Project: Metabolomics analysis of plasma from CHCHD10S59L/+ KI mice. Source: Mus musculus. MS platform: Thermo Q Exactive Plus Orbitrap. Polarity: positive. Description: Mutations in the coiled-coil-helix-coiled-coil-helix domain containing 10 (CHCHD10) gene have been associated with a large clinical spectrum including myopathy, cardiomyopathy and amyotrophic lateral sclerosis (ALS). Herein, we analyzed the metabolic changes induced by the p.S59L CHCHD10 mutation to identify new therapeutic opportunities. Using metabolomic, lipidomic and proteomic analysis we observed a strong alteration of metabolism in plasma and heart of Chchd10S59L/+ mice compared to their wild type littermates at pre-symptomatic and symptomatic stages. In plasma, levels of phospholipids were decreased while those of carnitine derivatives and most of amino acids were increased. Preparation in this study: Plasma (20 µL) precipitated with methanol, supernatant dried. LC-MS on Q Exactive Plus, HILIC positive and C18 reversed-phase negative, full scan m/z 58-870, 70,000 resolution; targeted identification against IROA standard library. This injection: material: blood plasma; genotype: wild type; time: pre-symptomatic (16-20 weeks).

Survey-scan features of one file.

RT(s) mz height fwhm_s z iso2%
136 151.097 3.3e5 9 - -
136 83.061 1.5e6 3 - -
136 509.285 5.7e5 5 - -
136 255.098 4.1e5 9 - -
136 183.113 1.3e6 6 - -
136 268.105 4.3e5 6 - -
136 74.097 2.3e6 9 - -
136 254.187 1.4e6 7 1 -
136 158.154 7.0e5 13 1 -
136 112.113 4.1e5 6 - -
136 70.066 3.8e5 16 - -
136 185.165 3.6e5 6 - -
137 285.218 1.9e6 17 1 -
137 457.253 5.4e5 11 - -
137 123.081 4.9e5 9 - -
137 158.137 8.1e5 6 - -
137 272.198 5.7e5 6 - -
137 283.112 4.1e5 7 - -
137 141.111 3.3e5 5 - -
137 207.150 4.1e5 6 - -
138 168.139 4.8e5 5 - -
138 243.123 4.1e5 5 - -
138 88.076 1.9e6 15 - -
138 196.134 5.4e5 5 - -
138 133.102 4.4e5 6 - -
138 435.396 3.6e5 7 - -
138 287.197 1.1e6 4 1 -
138 389.227 9.5e5 7 - -
138 401.227 5.2e5 11 - -
138 333.200 4.6e5 6 1 -
138 150.128 4.5e5 13 - -
138 530.299 3.2e5 8 - -
138 368.426 3.0e5 6 - -
138 512.269 1.5e6 9 - -
138 109.102 1.2e6 9 - -
138 259.166 8.1e5 5 1 -
139 230.139 9.6e5 5 - -
139 390.221 8.5e5 10 - -
139 151.112 5.4e5 6 - -
139 130.159 3.7e5 11 - -
140 149.101 6.4e5 64 - -
140 293.096 4.6e5 5 - -
140 464.284 3.6e5 1 - -
140 139.123 3.5e5 13 - -
140 465.221 3.4e5 7 - -
140 271.202 1.1e6 12 - -
140 571.322 5.5e5 16 - -
140 405.270 5.1e5 4 - -
140 459.233 4.9e5 13 1 -
140 398.101 1.3e6 6 1 33
140 166.087 7.6e5 16 - -
140 424.170 3.5e5 4 - -
141 83.061 1.5e6 11 - -
141 529.295 1.3e6 8 - -
141 300.202 9.8e5 5 - -
141 513.272 4.6e5 9 - -
141 473.248 4.1e5 20 1 -
141 435.232 4.1e5 3 - -
141 382.106 4.0e5 6 - -
141 415.206 3.2e5 10 - -
141 443.238 7.3e5 20 1 -
141 494.259 6.6e5 8 - -
141 283.176 1.4e6 5 1 -
141 138.011 4.6e5 6 - -
141 532.358 3.7e5 14 - -
141 433.254 3.1e5 7 - -
142 639.189 9.7e5 3 1 59
142 151.031 8.0e5 2 - -
142 469.231 3.2e5 4 - -
142 115.054 7.5e5 3 - -
142 81.071 3.8e5 20 - -
142 245.150 2.3e6 4 - -
142 739.378 1.3e6 3 - -
142 467.238 9.5e5 13 - -
142 141.010 8.4e5 9 - -
142 167.008 7.8e5 8 - -
142 153.028 4.6e5 3 - -
142 99.000 4.2e5 3 - -
142 177.047 3.8e5 5 - -
142 470.224 3.5e5 4 - -
142 468.227 1.2e6 3 - -
142 165.047 1.2e6 8 1 -
142 168.039 8.7e5 9 - -
142 531.327 6.4e5 9 - -
142 528.345 5.7e5 3 1 -
142 741.376 4.0e5 5 1 -
142 143.008 3.0e5 8 - -
143 182.063 1.0e6 8 - -
143 138.995 8.6e5 9 - -
143 151.031 7.4e5 1 - -
143 601.295 6.0e5 5 - -
143 389.191 4.9e5 6 - -
143 343.264 4.9e5 4 - -
143 264.109 3.2e5 6 - -
143 561.358 1.3e6 3 - -
143 740.381 4.5e5 6 - -
143 140.992 3.5e5 3 - -
143 421.217 7.1e5 5 - -
143 419.112 4.4e5 4 - -
143 423.432 3.4e5 4 - -
